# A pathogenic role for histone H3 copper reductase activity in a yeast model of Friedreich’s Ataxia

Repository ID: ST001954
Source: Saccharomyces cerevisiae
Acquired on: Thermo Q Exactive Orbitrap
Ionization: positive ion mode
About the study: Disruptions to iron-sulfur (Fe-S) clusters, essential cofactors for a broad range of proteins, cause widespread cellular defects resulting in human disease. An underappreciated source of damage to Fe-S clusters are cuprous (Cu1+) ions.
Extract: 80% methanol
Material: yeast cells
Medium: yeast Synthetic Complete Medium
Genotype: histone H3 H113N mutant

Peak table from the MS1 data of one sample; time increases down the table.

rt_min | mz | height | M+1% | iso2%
4.24 | 441.2340 | 2.0e5 | - | -
4.24 | 402.1926 | 2.0e5 | - | -
4.24 | 253.1184 | 1.9e5 | - | -
4.24 | 321.1445 | 1.6e5 | - | -
4.24 | 342.1770 | 1.5e5 | - | -
4.24 | 182.0809 | 1.3e5 | - | -
4.24 | 428.2026 | 1.2e5 | - | -
4.24 | 251.0695 | 1.2e5 | - | -
4.24 | 350.1817 | 1.1e5 | - | -
4.24 | 207.0799 | 1.1e5 | - | -
4.24 | 70.0650 | 1.1e5 | - | -
4.24 | 524.1825 | 1.0e5 | - | -
4.24 | 580.2903 | 1.0e5 | - | -
4.24 | 362.0859 | 1.0e5 | - | -
4.24 | 363.2239 | 9.5e4 | - | -
4.24 | 215.0944 | 9.0e4 | - | -
4.24 | 121.0652 | 8.9e4 | - | -
4.28 | 129.1025 | 1.3e6 | - | -
4.28 | 227.1390 | 1.1e6 | 14 | -
4.28 | 166.0978 | 8.7e5 | - | -
4.28 | 232.1292 | 6.8e5 | - | -
4.28 | 157.0690 | 6.0e5 | - | -
4.28 | 358.1662 | 4.1e5 | - | -
4.28 | 387.2709 | 3.6e5 | - | -
4.28 | 117.1389 | 2.1e5 | - | -
4.28 | 401.2030 | 2.1e5 | - | -
4.28 | 179.0816 | 2.1e5 | - | -
4.28 | 121.0781 | 2.0e5 | - | -
4.28 | 730.1654 | 1.8e5 | - | -
4.28 | 204.1059 | 1.6e5 | - | -
4.28 | 303.1661 | 1.5e5 | - | -
4.28 | 276.1443 | 1.5e5 | - | -
4.28 | 120.0878 | 1.4e5 | - | -
4.28 | 192.0914 | 1.4e5 | - | -
4.33 | 325.1616 | 9.7e5 | - | -
4.33 | 132.0659 | 7.4e5 | - | -
4.33 | 209.1181 | 5.5e5 | - | -
4.33 | 193.0878 | 5.4e5 | - | -
4.33 | 212.1034 | 3.5e5 | - | -
4.33 | 219.0977 | 3.2e5 | - | -
4.33 | 232.1180 | 3.0e5 | - | -
4.33 | 355.1722 | 2.8e5 | - | -
4.33 | 277.1402 | 1.9e5 | - | -
4.33 | 290.1345 | 1.9e5 | - | -
4.33 | 473.2392 | 1.9e5 | - | -
4.33 | 110.0815 | 1.5e5 | - | -
4.33 | 354.1770 | 1.5e5 | - | -
4.33 | 263.1237 | 1.5e5 | - | -
4.33 | 325.1326 | 1.3e5 | - | -
4.33 | 255.1906 | 1.2e5 | - | -
4.33 | 267.0809 | 1.1e5 | - | -
4.33 | 344.1814 | 7.7e4 | - | -
4.38 | 137.0402 | 7.7e5 | - | -
4.38 | 120.1021 | 4.0e5 | - | -
4.38 | 307.1511 | 3.8e5 | - | -
4.38 | 256.1420 | 2.9e5 | - | -
4.38 | 137.0386 | 2.7e5 | - | -
4.38 | 382.1829 | 2.6e5 | - | -
4.38 | 122.0714 | 2.0e5 | - | -
4.38 | 192.1022 | 1.8e5 | - | -
4.38 | 350.1921 | 1.6e5 | - | -
4.38 | 99.0922 | 1.6e5 | - | -
4.38 | 164.0374 | 1.1e5 | - | -
4.38 | 178.0723 | 1.1e5 | - | -
4.38 | 72.0807 | 9.1e4 | - | -
4.38 | 89.0715 | 8.1e4 | - | -
4.42 | 342.1557 | 1.4e6 | 20 | -
4.42 | 183.0878 | 1.3e6 | - | -
4.42 | 154.0724 | 4.8e5 | - | -
4.42 | 324.1820 | 4.6e5 | - | -
4.42 | 391.1832 | 2.5e5 | - | -
4.42 | 368.1675 | 1.2e5 | - | -
4.42 | 110.0352 | 1.1e5 | - | -
4.42 | 307.1861 | 1.0e5 | - | -
4.47 | 137.0879 | 8.0e5 | - | -
4.47 | 137.0271 | 7.2e5 | - | -
4.47 | 343.1893 | 5.4e5 | - | -
4.47 | 269.1371 | 4.3e5 | - | -
4.47 | 284.1348 | 3.0e5 | - | -
4.47 | 240.1091 | 1.8e5 | - | -
4.47 | 119.0356 | 1.6e5 | - | -
4.47 | 370.2334 | 1.5e5 | - | -
4.47 | 317.2182 | 1.1e5 | - | -
4.47 | 102.0917 | 1.1e5 | - | -
4.52 | 112.0509 | 1.1e6 | - | -
4.52 | 228.0978 | 1.1e6 | 13 | -
4.52 | 364.1361 | 8.8e5 | 16 | -
4.52 | 354.1446 | 7.4e5 | 20 | -
4.52 | 137.0028 | 6.4e5 | - | -
4.52 | 311.0398 | 4.1e5 | - | -
4.52 | 137.0238 | 3.9e5 | - | -
4.52 | 169.0969 | 3.2e5 | - | -
4.52 | 341.1567 | 3.1e5 | - | -
4.52 | 370.1154 | 3.0e5 | - | -
4.52 | 296.0629 | 1.2e5 | - | -
4.52 | 292.1151 | 1.2e5 | - | -
4.52 | 345.0682 | 1.1e5 | - | -
4.52 | 416.1287 | 9.6e4 | - | -
4.57 | 132.1087 | 1.2e6 | - | -
4.57 | 84.0450 | 9.4e5 | - | -
4.57 | 221.1132 | 7.1e5 | - | -
4.57 | 485.1990 | 2.6e5 | - | -
4.57 | 137.0617 | 2.5e5 | - | -
4.57 | 86.0884 | 2.2e5 | - | -
4.57 | 86.0757 | 1.6e5 | - | -
4.57 | 279.1337 | 1.6e5 | - | -
4.57 | 333.1766 | 1.4e5 | - | -
4.61 | 146.0598 | 5.5e5 | - | -
4.61 | 357.1305 | 4.6e5 | - | -
4.61 | 195.0878 | 3.2e5 | - | -
4.61 | 282.2118 | 2.7e5 | - | -
4.61 | 423.1826 | 2.0e5 | - | -
4.61 | 209.0115 | 1.6e5 | - | -
4.61 | 276.1374 | 1.6e5 | - | -
4.61 | 203.0816 | 1.5e5 | - | -
4.61 | 380.2025 | 1.4e5 | - | -
4.61 | 175.0862 | 1.3e5 | - | -
4.66 | 156.0768 | 1.4e6 | - | -
4.66 | 132.1217 | 1.4e6 | 15 | -
4.66 | 126.0664 | 1.3e6 | - | -
4.66 | 132.1104 | 9.9e5 | - | -
4.66 | 173.1286 | 9.0e5 | - | -
4.66 | 136.0757 | 7.5e5 | - | -
4.66 | 132.1142 | 6.5e5 | - | -
4.66 | 278.1168 | 3.1e5 | - | -
4.66 | 174.0552 | 2.4e5 | - | -
4.66 | 432.1795 | 1.6e5 | - | -
4.66 | 74.0237 | 1.6e5 | - | -
4.66 | 158.1174 | 1.6e5 | - | -
4.71 | 231.0739 | 1.1e6 | - | -
4.71 | 420.1795 | 7.4e5 | - | -
4.71 | 417.1767 | 5.0e5 | - | -
4.71 | 515.2099 | 4.3e5 | - | -
4.71 | 323.1447 | 3.7e5 | - | -
4.71 | 383.2033 | 2.9e5 | - | -
4.71 | 469.1959 | 2.9e5 | - | -
4.71 | 243.0740 | 2.8e5 | - | -
4.71 | 209.0594 | 2.3e5 | - | -
4.71 | 582.2877 | 1.8e5 | - | -
4.71 | 209.1268 | 1.7e5 | - | -
4.71 | 210.0897 | 1.6e5 | - | -
4.71 | 247.1076 | 1.5e5 | - | -
4.71 | 280.0904 | 1.4e5 | - | -
4.71 | 130.0342 | 1.3e5 | - | -
4.71 | 94.0656 | 1.3e5 | - | -
4.75 | 132.1231 | 1.3e6 | - | -
4.75 | 162.0892 | 1.2e6 | - | -
4.75 | 294.1811 | 1.1e6 | - | -
4.75 | 132.1128 | 9.6e5 | - | -
4.75 | 132.0928 | 9.4e5 | - | -
4.75 | 319.1398 | 7.2e5 | 16 | -
4.75 | 370.1607 | 5.2e5 | - | -
4.75 | 269.1243 | 5.1e5 | - | -
4.75 | 217.0970 | 3.5e5 | - | -
4.75 | 148.0604 | 3.0e5 | - | -
4.75 | 254.1248 | 2.4e5 | - | -
4.75 | 121.0691 | 1.9e5 | - | -
4.75 | 332.1815 | 1.9e5 | - | -
4.75 | 312.1661 | 1.7e5 | - | -
4.75 | 86.1063 | 1.6e5 | - | -
4.80 | 162.0627 | 1.5e6 | - | -
4.80 | 291.0697 | 1.2e6 | 14 | -
4.80 | 162.0872 | 1.1e6 | - | -
4.80 | 162.0915 | 1.1e6 | - | -
4.80 | 559.1503 | 9.7e5 | - | -
4.80 | 284.0763 | 6.5e5 | - | -
4.80 | 489.1726 | 6.1e5 | - | -
4.80 | 526.1888 | 5.3e5 | - | -
4.80 | 293.1704 | 4.1e5 | - | -
4.80 | 132.1273 | 2.1e5 | - | -
4.80 | 161.0923 | 1.9e5 | - | -
4.80 | 336.1764 | 1.9e5 | - | -
4.80 | 364.1534 | 1.7e5 | - | -
4.80 | 350.1918 | 1.6e5 | - | -
4.80 | 288.1551 | 1.5e5 | - | -
4.80 | 130.0437 | 1.3e5 | - | -
4.80 | 273.1077 | 1.0e5 | - | -
4.85 | 260.1967 | 1.3e6 | - | -
4.85 | 133.1214 | 2.5e5 | - | -
4.85 | 528.2769 | 2.3e5 | - | -
4.85 | 514.2253 | 2.0e5 | - | -
4.85 | 103.0588 | 2.0e5 | - | -
4.85 | 466.1679 | 1.9e5 | - | -
4.85 | 86.1055 | 1.7e5 | - | -
4.85 | 479.1495 | 1.7e5 | - | -
4.85 | 258.6500 | 1.4e5 | - | -
4.85 | 91.3085 | 1.3e5 | - | -
4.89 | 84.0450 | 1.4e6 | - | -
4.89 | 137.0631 | 8.6e5 | - | -
4.89 | 400.2005 | 4.0e5 | - | -
4.89 | 212.1033 | 3.5e5 | - | -
4.89 | 359.1034 | 2.1e5 | - | -
4.89 | 275.2042 | 1.7e5 | - | -
4.89 | 73.0284 | 1.3e5 | - | -
4.94 | 184.0637 | 1.2e6 | - | -
4.94 | 162.0649 | 9.9e5 | - | -
4.94 | 152.0567 | 6.6e5 | - | -
4.94 | 269.1018 | 4.5e5 | - | -
4.94 | 165.0838 | 3.6e5 | - | -
4.94 | 342.1771 | 3.3e5 | - | -
